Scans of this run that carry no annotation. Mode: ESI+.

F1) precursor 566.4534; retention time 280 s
[566.450:100]
[548.505:1]
[530.510:1]
[510.184:12]
[509.360:1]
[509.181:3]
[454.128:2]
[453.116:1]
[413.327:1]
[336.177:1]
[280.128:1]
[227.083:1]
[224.058:1]
[223.050:3]
[184.070:1]
[104.108:3]
[86.093:1]

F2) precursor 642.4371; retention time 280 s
[642.431:24]
[625.425:13]
[625.401:11]
[625.323:100]
[569.260:9]
[513.202:5]
[513.178:3]
[512.193:12]
[505.350:12]
[487.346:4]
[455.120:4]
[385.291:5]
[337.181:4]
[239.231:3]
[119.086:5]

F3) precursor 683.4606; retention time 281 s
[624.432:11]
[623.315:100]
[622.316:18]
[567.255:16]
[566.245:5]
[511.192:13]
[510.187:9]
[500.447:6]

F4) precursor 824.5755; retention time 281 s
[824.578:100]
[806.569:91]
[184.073:17]

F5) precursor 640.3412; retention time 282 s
[640.343:21]
[623.316:100]
[622.313:6]
[567.254:20]
[566.250:6]
[511.192:19]
[510.189:8]
[455.129:4]
[454.126:4]

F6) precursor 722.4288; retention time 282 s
[722.427:100]
[621.311:43]
[565.247:2]
[509.181:2]
[102.129:26]
[101.108:2]

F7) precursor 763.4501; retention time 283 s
[763.457:67]
[703.307:18]
[643.287:5]
[143.154:100]
[143.119:15]

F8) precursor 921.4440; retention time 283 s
[921.441:70]
[643.291:100]
[301.140:16]

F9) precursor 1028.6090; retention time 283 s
[1028.608:21]
[638.336:50]
[621.309:100]
[565.245:6]
[509.182:4]

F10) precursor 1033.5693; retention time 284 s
[1033.569:100]
[643.290:69]
[413.266:38]

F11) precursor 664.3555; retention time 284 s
[664.355:100]
[647.419:17]
[629.521:6]
[629.489:34]
[629.461:34]
[623.329:6]
[623.304:37]
[622.317:71]
[621.328:17]
[621.285:28]
[611.451:34]
[608.392:23]
[566.256:38]
[557.092:48]
[541.053:21]
[510.200:21]
[509.185:31]
[509.172:26]
[496.273:15]
[491.056:20]
[455.129:10]
[454.119:5]
[453.138:10]
[403.011:18]
[402.982:5]
[402.966:14]
[400.994:14]
[337.270:17]
[280.113:13]
[186.076:19]
[185.079:25]
[184.070:63]
[135.068:3]

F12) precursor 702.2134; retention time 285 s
[702.212:100]
[685.186:4]
[667.175:22]
[651.144:3]
[644.293:3]
[519.138:5]
[503.105:3]
[463.128:3]
[445.121:58]
[429.089:60]
[371.102:79]
[355.070:76]
[341.018:34]
[315.093:5]
[297.083:14]
[281.052:23]
[266.999:14]
[223.063:19]
[207.032:5]

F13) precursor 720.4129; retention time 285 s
[720.413:100]
[718.299:2]
[702.560:4]
[660.251:1]
[621.338:1]
[621.305:6]
[464.330:1]
[185.077:3]
[184.074:23]
[100.113:4]

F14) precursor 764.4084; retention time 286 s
[746.533:4]
[746.497:5]
[729.135:6]
[704.315:6]
[704.286:9]
[663.323:25]
[663.285:3]
[623.502:8]
[621.310:100]
[579.536:14]
[565.249:9]
[509.184:4]
[306.280:6]
[184.074:4]
[144.158:12]
[144.114:6]
[143.155:44]
[143.118:8]

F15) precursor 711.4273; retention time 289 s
[711.423:100]
[709.154:1]
[708.881:1]
[694.506:1]
[694.490:1]
[694.459:1]
[694.333:1]
[676.168:1]
[667.216:1]
[651.425:1]
[643.327:1]
[643.289:2]
[623.305:1]
[622.323:2]
[518.476:1]
[429.106:1]
[429.088:1]
[355.065:1]
[184.074:1]
[89.116:3]
[88.113:6]

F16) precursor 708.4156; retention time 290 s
[708.414:100]
[706.154:1]
[88.113:15]

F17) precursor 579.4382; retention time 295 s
[579.439:27]
[562.485:13]
[546.436:7]
[544.473:4]
[487.376:25]
[445.367:4]
[428.367:6]
[427.357:7]
[301.141:100]

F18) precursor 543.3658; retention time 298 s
[543.364:99]
[525.352:4]
[510.368:100]
[508.459:9]
[508.335:12]
[483.353:3]
[476.410:3]
[428.367:22]
[413.255:3]
[225.006:3]

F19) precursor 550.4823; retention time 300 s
[550.477:100]
[532.433:4]
[507.373:2]
[497.421:6]
[437.193:6]
[317.115:2]
[165.089:2]
[88.112:18]

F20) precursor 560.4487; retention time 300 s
[560.449:39]
[543.445:15]
[543.411:6]
[543.385:6]
[527.345:9]
[525.414:100]
[507.469:14]
[341.308:7]
[341.285:4]
[259.162:15]
[227.121:5]
[185.109:5]

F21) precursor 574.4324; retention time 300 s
[574.430:100]
[539.444:17]
[525.412:4]
[397.333:7]
[301.158:4]
[296.184:10]
[279.161:100]
[205.086:37]
[149.022:32]

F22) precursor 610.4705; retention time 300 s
[610.474:100]
[593.457:7]
[593.433:5]
[592.445:7]
[550.324:4]
[431.388:79]
[165.092:15]

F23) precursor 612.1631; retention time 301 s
[612.155:85]
[595.183:5]
[595.147:15]
[595.112:7]
[505.084:7]
[489.055:7]
[400.981:10]
[373.068:6]
[371.127:4]
[371.103:43]
[371.089:6]
[355.072:100]
[299.052:8]
[297.079:33]
[281.055:78]
[281.027:3]
[267.002:14]
[266.991:3]
[223.067:10]
[223.058:5]
[207.036:13]

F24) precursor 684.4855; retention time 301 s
[667.518:10]
[643.292:100]
[643.246:3]
[624.335:4]
[429.102:3]
[59.063:6]

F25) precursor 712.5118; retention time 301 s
[712.511:100]
[301.141:4]
[88.116:4]
[59.064:5]

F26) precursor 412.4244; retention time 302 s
[412.423:17]
[395.389:100]
[394.403:6]
[377.338:6]
[377.330:4]
[363.340:4]
[59.063:18]

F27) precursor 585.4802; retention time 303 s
[568.537:52]
[476.458:24]
[59.063:100]

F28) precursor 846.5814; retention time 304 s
[829.512:100]
[828.598:4]
[787.485:97]
[786.491:6]
[786.440:11]
[786.403:4]
[773.459:15]
[773.423:9]
[717.377:10]
[698.546:4]
[697.522:8]
[663.522:9]
[663.497:32]
[663.435:4]
[555.306:4]
[555.278:8]
[456.306:9]
[455.320:5]
[425.161:5]
[414.263:6]
[413.265:6]
[219.172:11]
[184.077:10]

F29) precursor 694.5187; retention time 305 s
[694.515:100]
[664.981:8]
[654.438:1]
[654.407:3]
[579.533:32]
[492.474:6]
[474.468:6]
[448.785:2]
[419.251:1]
[280.261:2]
[184.075:1]

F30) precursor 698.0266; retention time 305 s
[698.025:15]
[639.451:21]
[638.452:100]
[515.461:15]
[514.458:61]

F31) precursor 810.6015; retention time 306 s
[810.590:100]
[793.601:1]
[792.595:37]
[775.541:3]
[775.499:5]
[752.525:31]
[750.481:4]
[750.442:2]
[750.098:1]
[185.074:1]
[184.072:17]

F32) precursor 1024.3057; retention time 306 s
[1024.312:68]
[698.555:5]
[698.530:29]
[698.505:3]
[697.522:61]
[676.594:5]
[676.549:44]
[675.542:100]
[639.445:8]
[638.458:21]
[519.524:6]
[514.464:7]
[184.076:11]

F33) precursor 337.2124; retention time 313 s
[337.209:46]
[279.088:11]
[59.063:100]

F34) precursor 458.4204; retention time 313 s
[458.422:100]
[441.401:9]
[441.385:1]
[441.325:3]
[441.314:2]
[441.279:1]
[440.400:3]
[423.391:11]
[391.347:1]
[325.312:14]
[315.180:1]
[174.148:13]
[156.139:2]
[135.115:1]
[129.051:2]
[111.045:2]
[98.094:1]
[71.084:1]
[57.076:1]

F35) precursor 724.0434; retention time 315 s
[724.044:14]
[665.469:25]
[664.465:100]
[541.479:18]
[540.472:78]

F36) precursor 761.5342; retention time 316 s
[761.532:23]
[731.522:6]
[723.553:12]
[703.562:100]
[702.562:17]
[185.078:4]
[184.072:15]

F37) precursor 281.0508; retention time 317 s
[265.020:12]
[248.986:13]
[239.154:4]
[207.093:18]
[206.089:12]
[205.086:5]
[151.027:100]
[150.027:79]
[149.023:58]

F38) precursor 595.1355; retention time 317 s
[595.128:28]
[373.100:4]
[355.069:74]
[317.116:52]
[297.098:36]
[297.077:39]
[281.065:25]
[281.050:100]
[223.068:11]
[207.042:5]

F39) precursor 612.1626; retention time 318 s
[612.164:82]
[595.138:30]
[373.081:10]
[371.101:6]
[355.070:76]
[299.064:10]
[297.082:65]
[281.050:100]
[267.000:5]
[223.064:27]
[207.031:12]

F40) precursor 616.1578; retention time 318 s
[616.166:100]
[599.137:35]
[599.099:2]
[557.161:11]
[376.075:3]
[375.097:3]
[359.069:20]
[358.073:10]
[357.069:28]
[356.073:6]
[356.059:4]
[355.080:4]
[355.064:5]
[301.080:6]
[301.060:3]
[300.076:7]
[299.090:10]
[299.070:13]
[298.081:10]
[297.102:5]
[297.081:9]
[285.042:11]
[284.052:14]
[283.051:41]
[282.046:17]
[281.048:9]
[270.994:2]
[268.996:4]
[267.020:5]
[227.066:2]
[225.058:12]
[224.064:7]
[223.062:15]
[209.026:3]
[208.024:2]
[207.036:3]

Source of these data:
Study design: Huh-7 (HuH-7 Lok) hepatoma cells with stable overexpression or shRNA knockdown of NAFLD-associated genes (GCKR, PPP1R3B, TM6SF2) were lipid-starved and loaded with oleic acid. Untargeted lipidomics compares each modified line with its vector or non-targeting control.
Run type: pooled QC
Method: positive mode QTOF lipidomics
Data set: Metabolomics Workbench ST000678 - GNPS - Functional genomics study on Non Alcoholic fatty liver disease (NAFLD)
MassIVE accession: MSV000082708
